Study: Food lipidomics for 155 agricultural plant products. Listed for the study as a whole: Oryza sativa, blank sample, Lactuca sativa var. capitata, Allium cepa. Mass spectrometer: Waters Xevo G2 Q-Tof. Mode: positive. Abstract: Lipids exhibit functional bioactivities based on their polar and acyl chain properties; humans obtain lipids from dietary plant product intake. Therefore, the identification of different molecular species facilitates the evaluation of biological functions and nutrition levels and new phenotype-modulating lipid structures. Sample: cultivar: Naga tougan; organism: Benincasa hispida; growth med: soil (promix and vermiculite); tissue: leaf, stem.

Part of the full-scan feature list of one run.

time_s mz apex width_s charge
566 714.508 9.0e2 2 -
566 690.515 7.3e2 3 -
566 1038.967 6.9e2 2 -
566 546.516 5.9e2 4 -
566 931.861 5.0e2 4 -
566 946.871 1.3e3 7 -
566 756.535 7.1e2 2 -
566 861.824 6.5e2 4 1
566 338.337 4.0e2 4 -
567 872.580 1.1e3 3 -
567 860.810 9.5e2 2 -
567 893.548 9.3e2 9 1
567 712.490 6.2e2 7 -
567 129.100 4.0e2 3 -
567 909.673 3.3e2 1 -
567 726.715 1.1e3 3 -
567 156.132 6.1e2 2 -
567 909.788 4.8e2 4 -
567 736.678 4.6e2 3 -
567 931.877 4.5e2 3 -
567 933.869 4.8e2 3 1
567 860.822 1.2e3 3 -
567 947.884 8.4e2 3 -
567 845.800 3.7e2 3 -
568 142.123 5.7e2 3 -
568 714.513 8.3e2 1 -
568 1007.910 4.1e2 2 -
568 974.886 3.4e2 2 -
568 870.802 6.1e2 5 -
568 948.874 4.8e2 2 -
568 727.711 4.4e2 3 -
568 993.865 8.9e2 3 -
568 832.781 4.8e2 5 -
568 909.801 4.4e2 2 1
568 907.521 3.6e2 2 -
569 1006.892 5.9e2 2 -
569 155.120 5.1e2 7 -
569 279.154 3.7e2 2 -
569 663.687 3.4e2 2 -
569 1020.899 3.3e2 2 -
569 860.791 7.0e2 2 -
569 832.795 6.4e2 3 -
569 129.103 5.9e2 6 -
569 871.805 5.1e2 3 -
570 688.486 9.0e2 6 -
570 662.676 4.9e2 3 -
570 125.105 3.8e2 3 -
570 151.124 3.4e2 2 -
570 149.023 1.0e3 3 -
570 536.429 9.3e2 2 -
570 895.552 4.1e2 3 -
570 673.477 3.8e2 1 -
570 981.871 3.6e2 2 -
570 156.138 3.2e2 3 -
570 831.775 1.6e3 4 -
570 690.509 1.0e3 2 -
570 114.092 7.7e2 2 -
570 171.155 4.6e2 5 -
570 715.509 3.6e2 3 -
570 183.150 9.7e2 3 -
570 756.557 8.1e2 2 -
570 872.803 6.5e2 3 -
570 972.885 6.3e2 7 -
570 171.150 5.9e2 2 -
570 1007.917 4.6e2 2 -
570 689.491 4.6e2 2 -
570 861.834 3.9e2 1 -
570 782.556 3.4e2 2 -
571 824.743 6.8e2 2 -
571 758.545 6.0e2 2 -
571 824.836 4.4e2 2 -
571 689.502 3.6e2 2 -
571 830.775 1.8e3 4 -
571 714.501 7.1e2 2 -
571 1060.842 6.0e2 2 1
571 170.129 1.3e3 28 -
571 980.865 7.2e2 5 -
571 691.514 5.1e2 2 -
571 479.484 4.2e2 4 -
571 169.134 1.7e3 71 -
571 809.810 8.5e2 7 -
571 537.439 7.6e2 16 -
571 893.522 6.1e2 5 -
571 892.530 5.1e2 3 -
571 859.833 5.0e2 2 -
571 909.662 4.1e2 3 -
571 906.856 3.3e2 2 -
571 971.884 3.3e2 2 -
572 824.821 5.7e2 4 -
572 907.631 5.6e2 7 -
572 207.163 5.2e2 2 -
572 973.901 3.7e2 5 -
572 809.825 5.1e2 2 -
572 409.382 4.3e2 3 -
572 112.114 3.5e2 3 -
573 301.216 6.9e2 3 -
573 861.806 6.6e2 3 -
573 155.116 6.5e2 6 -
573 907.658 5.0e2 3 -
573 823.723 3.6e2 3 -
